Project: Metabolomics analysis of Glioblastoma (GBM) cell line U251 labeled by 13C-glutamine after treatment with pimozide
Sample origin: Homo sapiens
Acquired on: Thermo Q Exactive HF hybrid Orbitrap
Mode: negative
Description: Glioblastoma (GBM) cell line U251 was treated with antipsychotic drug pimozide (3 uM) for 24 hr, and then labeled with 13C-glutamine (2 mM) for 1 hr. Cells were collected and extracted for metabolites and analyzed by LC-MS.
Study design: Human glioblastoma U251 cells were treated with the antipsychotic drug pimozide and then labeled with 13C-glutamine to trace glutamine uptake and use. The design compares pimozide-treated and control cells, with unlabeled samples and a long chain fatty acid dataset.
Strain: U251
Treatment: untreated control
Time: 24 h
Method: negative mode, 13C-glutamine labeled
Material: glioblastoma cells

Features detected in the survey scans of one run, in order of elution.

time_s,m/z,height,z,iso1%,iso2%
64,171.038,3.0e5,-,-,-
64,345.898,2.9e5,-,-,-
64,461.815,2.5e5,-,-,-
64,191.995,1.8e5,-,-,-
64,299.919,1.1e6,-,-,-
64,168.043,7.5e5,-,-,-
64,464.834,6.0e5,-,-,-
64,243.957,5.6e5,-,-,-
64,357.877,5.6e5,-,-,-
64,264.973,2.4e5,-,-,-
64,276.934,2.2e5,-,-,-
65,401.858,1.1e6,-,-,-
65,301.916,7.9e5,-,-,-
65,286.955,7.5e5,-,-,-
65,415.836,4.6e5,-,-,-
65,468.875,2.8e5,-,-,-
65,348.772,2.3e5,-,-,-
65,271.918,1.6e5,-,-,-
65,224.995,1.6e6,-,-,-
65,209.012,1.4e6,-,-,-
65,219.978,1.3e6,-,-,-
65,304.936,1.2e6,-,-,-
65,218.034,1.1e6,-,-,-
65,306.932,1.0e6,-,-,-
65,294.069,1.0e6,-,-,-
65,303.001,8.5e5,-,-,-
65,350.031,8.4e5,-,-,-
65,248.974,8.3e5,-,-,-
65,284.949,7.4e5,-,-,-
65,324.938,6.6e5,-,-,-
65,403.856,6.3e5,-,-,-
65,235.942,6.2e5,-,-,-
65,287.939,5.9e5,-,-,-
65,410.918,5.9e5,-,-,-
65,191.985,5.5e5,-,-,-
65,270.037,5.5e5,-,-,-
65,386.939,5.4e5,-,-,-
65,231.998,2.4e5,-,-,-
65,319.114,2.3e5,-,-,-
65,519.991,1.9e5,-,-,-
65,242.080,1.1e6,-,-,-
65,134.037,9.6e5,-,-,-
65,191.020,6.7e5,-,-,-
65,219.046,6.4e5,-,-,-
65,104.063,5.3e5,-,-,-
65,306.083,2.1e5,-,-,-
65,275.053,1.3e6,-,-,-
65,321.918,6.3e5,-,-,-
65,364.891,5.7e5,-,-,-
65,352.028,5.0e5,-,-,-
65,154.028,9.9e5,-,-,-
65,138.971,7.0e5,-,-,-
65,156.025,2.4e5,-,-,-
65,222.842,2.2e5,-,-,-
65,189.035,5.2e5,-,-,-
65,129.019,2.1e5,-,-,-
65,173.804,1.9e5,-,-,-
65,326.935,7.3e5,-,-,-
65,74.025,6.3e5,-,-,-
65,277.050,4.4e5,-,-,-
65,280.826,2.4e5,-,-,-
66,187.038,1.4e6,-,-,-
66,408.165,1.8e5,-,-,-
66,185.994,1.8e5,-,-,-
66,345.945,1.3e6,-,-,-
66,408.920,7.7e5,-,-,-
66,230.000,6.1e5,-,-,-
66,355.065,5.1e5,-,-,-
66,316.084,2.4e5,-,-,-
66,263.959,1.4e6,-,-,-
66,350.962,1.2e6,-,-,-
66,297.106,1.0e6,-,-,-
66,292.956,8.2e5,-,-,-
66,403.904,7.3e5,-,-,-
66,400.038,6.4e5,-,-,-
66,479.978,6.1e5,-,-,-
66,236.040,5.1e5,-,-,-
66,358.054,2.9e5,-,-,-
66,519.995,2.1e5,-,-,-
66,168.754,2.0e5,-,-,-
66,269.014,7.3e5,-,-,-
66,147.043,6.5e5,-,-,-
66,340.073,3.6e5,-,-,-
66,521.980,2.7e5,-,-,-
66,221.975,5.6e5,-,-,-
66,171.006,2.7e5,-,-,-
66,172.831,1.7e5,-,-,-
66,369.078,8.2e5,-,-,-
66,422.020,7.4e5,-,-,-
66,464.021,4.7e5,-,-,-
66,440.056,2.5e5,-,-,-
66,383.074,1.8e5,-,-,-
66,268.976,1.5e6,-,-,-
66,287.986,1.5e6,-,-,-
66,337.063,1.1e6,1,20,-
66,318.091,7.7e5,-,-,-
66,406.062,7.7e5,-,-,-
66,132.049,7.6e5,-,-,-
66,359.045,7.2e5,-,-,-
66,405.055,5.0e5,-,-,-
66,94.981,4.5e5,-,-,-
66,462.039,3.6e5,-,-,-
66,484.994,2.8e5,-,-,-
66,395.020,2.3e5,-,-,-
66,155.335,2.2e5,-,-,-
66,298.917,1.8e5,-,-,-
66,136.015,1.8e5,-,-,-
67,293.003,1.5e6,-,-,-
67,249.039,1.3e6,-,-,-
67,208.018,1.2e6,-,-,-
67,192.018,1.2e6,-,-,-
67,244.022,1.1e6,-,-,-
67,152.060,1.1e6,-,-,-
67,401.045,7.7e5,-,-,-
67,323.108,6.0e5,-,-,-
67,437.022,5.8e5,-,-,-
67,240.958,5.5e5,-,-,-
67,328.980,5.3e5,-,-,-
67,345.090,4.6e5,-,-,-
67,352.959,3.2e5,-,-,-
67,247.994,2.5e5,-,-,-
67,214.033,2.5e5,-,-,-
67,166.648,2.2e5,-,-,-
67,137.566,2.2e5,-,-,-
67,198.918,2.1e5,-,-,-
67,227.994,2.7e5,-,-,-
67,247.010,2.6e5,-,-,-
67,388.936,2.1e5,-,-,-
67,499.996,2.0e5,-,-,-
67,98.974,1.9e5,-,-,-
67,382.074,1.9e5,-,-,-
67,345.897,1.9e5,-,-,-
67,521.980,1.8e5,-,-,-
67,222.842,1.7e5,-,-,-
67,269.983,1.0e6,-,-,-
67,253.010,9.7e5,-,-,-
67,442.039,6.8e5,-,-,-
67,421.064,6.0e5,-,-,-
67,459.004,4.8e5,-,-,-
67,504.039,2.3e5,-,-,-
67,197.055,1.9e5,-,-,-
67,417.834,1.8e5,-,-,-
67,466.878,1.8e5,-,-,-
67,83.025,1.8e5,-,-,-
68,136.918,1.5e6,-,-,-
68,308.005,6.8e5,-,-,-
68,387.946,6.6e5,-,-,-
68,291.966,5.7e5,-,-,-
68,468.875,1.9e5,-,-,-
68,443.046,6.0e5,-,-,-
68,408.874,2.5e5,-,-,-
68,192.988,4.9e5,-,-,-
68,501.004,4.1e5,-,-,-
68,213.079,1.9e5,-,-,-
68,130.042,1.7e5,-,-,-
68,171.006,1.7e5,-,-,-
68,481.977,1.2e6,-,-,-
68,120.012,7.6e5,-,-,-
68,138.915,5.4e5,-,-,-
68,211.031,5.0e5,-,-,-
68,340.736,2.0e5,-,-,-
68,252.857,1.7e5,-,-,-
68,292.827,4.2e5,-,-,-
68,224.934,1.9e5,-,-,-
68,256.876,1.8e5,-,-,-
69,149.278,2.0e5,-,-,-
69,174.088,4.2e5,-,-,-
69,200.015,3.7e5,-,-,-
69,329.939,2.2e5,-,-,-
69,220.797,2.1e5,-,-,-
69,183.963,1.6e5,-,-,-
69,407.883,5.4e5,-,-,-
69,463.845,1.8e5,-,-,-
69,212.023,1.4e6,-,-,-
69,189.858,6.2e5,-,-,-
69,229.046,3.6e5,-,-,-
69,501.005,3.0e5,-,-,-
69,283.078,4.7e5,-,-,-
69,351.969,3.6e5,-,-,-
70,247.057,1.1e6,-,-,-
70,349.924,5.9e5,-,-,-
70,257.062,5.5e5,-,-,-
70,443.860,5.1e5,-,-,-
70,269.039,3.7e5,-,-,-
70,387.899,3.4e5,-,-,-
70,206.967,3.2e5,-,-,-
70,203.067,4.4e5,-,-,-
70,447.901,3.1e5,-,-,-
70,482.961,1.7e5,-,-,-
70,465.842,3.4e5,-,-,-
70,334.843,3.8e5,-,-,-
70,216.928,1.0e6,-,-,-
70,347.927,7.0e5,-,-,-
70,445.905,4.5e5,-,-,-
70,198.918,4.4e5,-,-,-
70,445.858,3.5e5,-,-,-
70,409.928,3.0e5,-,-,-
70,197.056,1.7e5,-,-,-
70,172.842,1.7e5,-,-,-
70,120.981,1.7e5,-,-,-
